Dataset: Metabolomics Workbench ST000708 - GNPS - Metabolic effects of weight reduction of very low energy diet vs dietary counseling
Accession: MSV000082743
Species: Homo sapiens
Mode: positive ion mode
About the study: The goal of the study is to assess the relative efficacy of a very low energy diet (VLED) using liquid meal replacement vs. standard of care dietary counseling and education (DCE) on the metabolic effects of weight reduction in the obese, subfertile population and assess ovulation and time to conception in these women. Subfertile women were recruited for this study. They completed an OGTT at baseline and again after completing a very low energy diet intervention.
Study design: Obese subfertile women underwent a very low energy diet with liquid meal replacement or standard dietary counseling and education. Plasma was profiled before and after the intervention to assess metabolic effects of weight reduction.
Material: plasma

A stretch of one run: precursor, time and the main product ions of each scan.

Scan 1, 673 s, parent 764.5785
88.1088: 1; 102.1280: 6; 186.0823: 2; 253.2458: 1; 299.2134: 2; 301.2200: 1; 319.2152: 1; 370.3727: 2; 430.3580: 6; 575.4944: 5; 579.5409: 33; 579.5784: 2; 623.4908: 1; 623.5118: 5; 663.4414: 1; 746.5856: 5; 747.7773: 7; 764.5887: 100

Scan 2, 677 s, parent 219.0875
54.9897: 6; 71.9510: 2; 98.9745: 100; 158.9954: 10; 159.0316: 24; 159.0849: 3; 173.0944: 4; 203.1372: 6; 203.1484: 5

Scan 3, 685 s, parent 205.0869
63.9305: 13; 84.9957: 20; 87.0423: 20; 103.0067: 33; 122.9408: 33; 127.9535: 43; 128.9530: 17; 145.0517: 12; 163.9660: 100; 169.9643: 41; 169.9763: 12; 170.9642: 41; 170.9826: 37; 186.9894: 40; 187.9909: 30; 188.0032: 12; 188.0892: 12; 188.1072: 15

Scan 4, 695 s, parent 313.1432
65.0398: 3; 91.0547: 73; 105.0292: 7; 149.0227: 100; 187.0262: 2; 205.0840: 25; 226.9888: 3; 239.0733: 7; 269.0356: 12; 313.1433: 33

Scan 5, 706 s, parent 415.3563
123.0768: 2; 135.0780: 3; 149.0948: 3; 151.0750: 44; 165.0903: 2; 173.0912: 2; 177.0894: 17; 179.1070: 1; 191.1074: 15; 205.1202: 13; 219.1310: 3; 219.1443: 2; 289.2126: 1; 303.1485: 2; 355.0670: 2; 387.3209: 2; 397.3422: 2; 415.3571: 100

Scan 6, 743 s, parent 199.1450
57.9361: 12; 70.0691: 4; 74.0988: 4; 84.0830: 3; 98.9611: 25; 98.9756: 14; 113.9844: 7; 115.0479: 8; 116.9475: 17; 129.1022: 6; 157.0610: 5; 157.0954: 31; 157.1337: 9; 157.9740: 77; 158.0116: 6; 180.9774: 7; 181.1232: 3; 199.1433: 100

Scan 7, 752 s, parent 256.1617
59.0509: 6; 84.0825: 11; 85.0407: 11; 89.0589: 5; 105.0333: 30; 113.9505: 16; 119.0833: 5; 127.0863: 29; 154.9767: 25; 155.0442: 4; 155.0805: 5; 163.0748: 73; 195.9524: 12; 197.0889: 7; 214.1525: 18; 221.1478: 8; 239.1376: 100; 256.1650: 51

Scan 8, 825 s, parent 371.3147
57.0716: 4; 73.0475: 4; 88.1137: 7; 101.0606: 15; 111.0441: 22; 129.0541: 56; 147.0632: 9; 147.1090: 7; 241.1793: 13; 259.1893: 20; 267.0001: 15; 354.2003: 7; 354.2472: 8; 354.3335: 3; 354.3539: 5; 354.3795: 8; 355.0735: 23; 371.3186: 100

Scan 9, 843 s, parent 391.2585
57.0723: 2; 71.0869: 3; 113.1326: 2; 121.0281: 2; 149.0229: 100; 167.0333: 12; 261.1482: 2; 279.1587: 7

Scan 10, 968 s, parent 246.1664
55.0574: 12; 83.0509: 5; 83.0867: 10; 101.0604: 11; 111.0442: 15; 123.0815: 4; 129.0542: 17; 141.0902: 5; 147.0656: 7; 157.1336: 5; 169.0804: 4; 186.0747: 4; 187.0999: 7; 211.1329: 32; 211.1624: 7; 229.1049: 5; 229.1158: 4; 229.1426: 100

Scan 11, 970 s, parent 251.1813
59.0539: 4; 98.9826: 3; 102.1258: 3; 121.0271: 7; 149.0225: 100; 149.0583: 3; 149.0745: 3; 175.1278: 3; 177.0536: 21; 191.0372: 4; 191.1094: 3; 205.0869: 5; 205.1190: 5; 209.1028: 6; 209.1896: 3; 233.1194: 8; 234.1249: 5; 251.1825: 33

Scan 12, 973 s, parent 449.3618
59.0630: 100; 84.0811: 2; 414.2950: 4

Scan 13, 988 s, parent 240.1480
84.0819: 4; 85.0399: 46; 114.0303: 2; 127.0857: 100; 149.0242: 5; 156.0746: 4; 164.0762: 3; 180.9777: 6; 198.0880: 10; 198.1213: 8; 198.1586: 2; 223.1134: 4

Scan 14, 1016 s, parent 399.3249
101.0965: 1; 102.1305: 1; 173.0936: 4; 175.1114: 1; 191.1054: 1; 199.0704: 5; 213.1278: 2; 255.1919: 4; 256.9641: 12; 299.1605: 7; 321.2100: 1; 338.9682: 28; 339.0353: 2; 339.1486: 3; 363.3012: 1; 381.3152: 22; 382.3807: 4; 399.3252: 100

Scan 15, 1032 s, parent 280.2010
98.9754: 100; 99.9784: 26; 149.0222: 69; 150.0253: 66; 158.9954: 28; 159.0314: 44; 159.9991: 23; 160.0347: 42; 196.1054: 14; 201.0443: 18; 202.0491: 41; 219.0541: 8; 220.0571: 17; 220.0931: 19; 238.1542: 25; 252.1680: 8; 263.1492: 8; 280.2003: 58

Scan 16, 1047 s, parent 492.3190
60.0835: 3; 102.1276: 100; 149.0228: 2; 251.0477: 4; 307.1074: 6; 363.1712: 14; 391.2872: 3; 419.2338: 10; 475.2966: 20; 492.3238: 9

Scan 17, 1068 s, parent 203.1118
60.0458: 10; 82.9977: 100; 101.0087: 65; 101.9502: 9; 102.0911: 37; 102.1276: 8; 102.9567: 4; 111.0035: 7; 125.0248: 2; 128.9516: 8; 143.0190: 16; 143.0543: 75; 151.0768: 3; 161.9630: 8; 186.0831: 3; 186.1168: 4

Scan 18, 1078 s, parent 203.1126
60.0438: 4; 82.9990: 100; 84.9983: 5; 98.9752: 4; 101.0081: 79; 101.9473: 6; 102.0921: 16; 110.9991: 8; 125.0212: 5; 125.0461: 3; 143.0185: 6; 143.0552: 96; 144.0621: 4; 161.0676: 12; 161.0930: 5; 162.0036: 5; 185.1379: 3; 203.1110: 46

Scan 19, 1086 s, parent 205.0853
82.9986: 17; 84.9968: 93; 85.0067: 17; 103.0064: 100; 118.0849: 48; 128.9595: 12; 144.0589: 18; 145.0129: 30; 145.0321: 13; 145.0501: 82; 149.0291: 28; 156.0988: 14; 159.1146: 14; 163.0628: 14; 163.9797: 14; 170.1226: 12; 187.1071: 15; 188.1085: 30

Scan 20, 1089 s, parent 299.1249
96.9488: 16; 98.9724: 7; 112.9288: 4; 130.9383: 82; 135.0028: 4; 136.9196: 5; 152.9175: 5; 153.0101: 6; 178.9681: 6; 180.9747: 6; 186.9998: 100; 196.9192: 7; 216.9485: 24; 238.9568: 4; 240.9480: 10; 243.0648: 33; 243.0844: 12; 283.0488: 4

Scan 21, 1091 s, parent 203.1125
60.0455: 6; 82.9987: 100; 98.9739: 5; 101.0081: 73; 101.9515: 9; 102.0916: 19; 102.1093: 5; 111.0051: 10; 123.0816: 5; 125.0213: 6; 143.0174: 12; 143.0289: 4; 143.0546: 76; 161.0950: 10; 161.9668: 5; 186.0801: 9; 186.1092: 8; 203.1151: 32

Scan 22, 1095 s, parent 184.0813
82.9986: 100; 83.0311: 3; 84.0440: 3; 84.0838: 12; 101.0086: 45; 101.9504: 7; 111.0093: 3; 124.0242: 54; 125.0498: 3; 142.0582: 6; 142.1049: 10; 143.0549: 37; 161.0667: 3; 167.1041: 2

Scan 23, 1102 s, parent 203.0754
60.0475: 6; 71.9512: 2; 82.9986: 96; 101.0097: 66; 101.0341: 6; 101.9504: 10; 102.0930: 19; 111.0120: 2; 114.9235: 3; 142.0736: 3; 143.0166: 15; 143.0266: 7; 143.0555: 100; 161.0953: 12; 162.0208: 8; 185.0417: 3; 186.0525: 3; 203.0782: 5

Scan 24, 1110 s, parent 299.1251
96.9511: 11; 112.9245: 6; 130.9391: 85; 142.0834: 4; 153.0122: 9; 172.9458: 4; 176.9414: 4; 180.9738: 8; 187.0003: 100; 196.9286: 6; 216.9506: 10; 238.9213: 9; 239.0208: 5; 243.0611: 46; 257.9704: 11; 280.9136: 4; 282.1848: 11; 299.1295: 66

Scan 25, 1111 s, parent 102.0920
60.0477: 100; 60.0851: 8; 102.0933: 65

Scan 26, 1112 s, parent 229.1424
55.0555: 34; 57.0725: 15; 83.0886: 55; 100.0738: 43; 102.0966: 13; 127.0874: 100; 128.0751: 7; 168.9740: 17; 186.8933: 36; 187.1096: 27; 187.1412: 59; 187.1602: 18; 199.1302: 18; 210.9994: 19; 211.1348: 57; 212.0679: 9; 212.1111: 28; 212.1285: 38
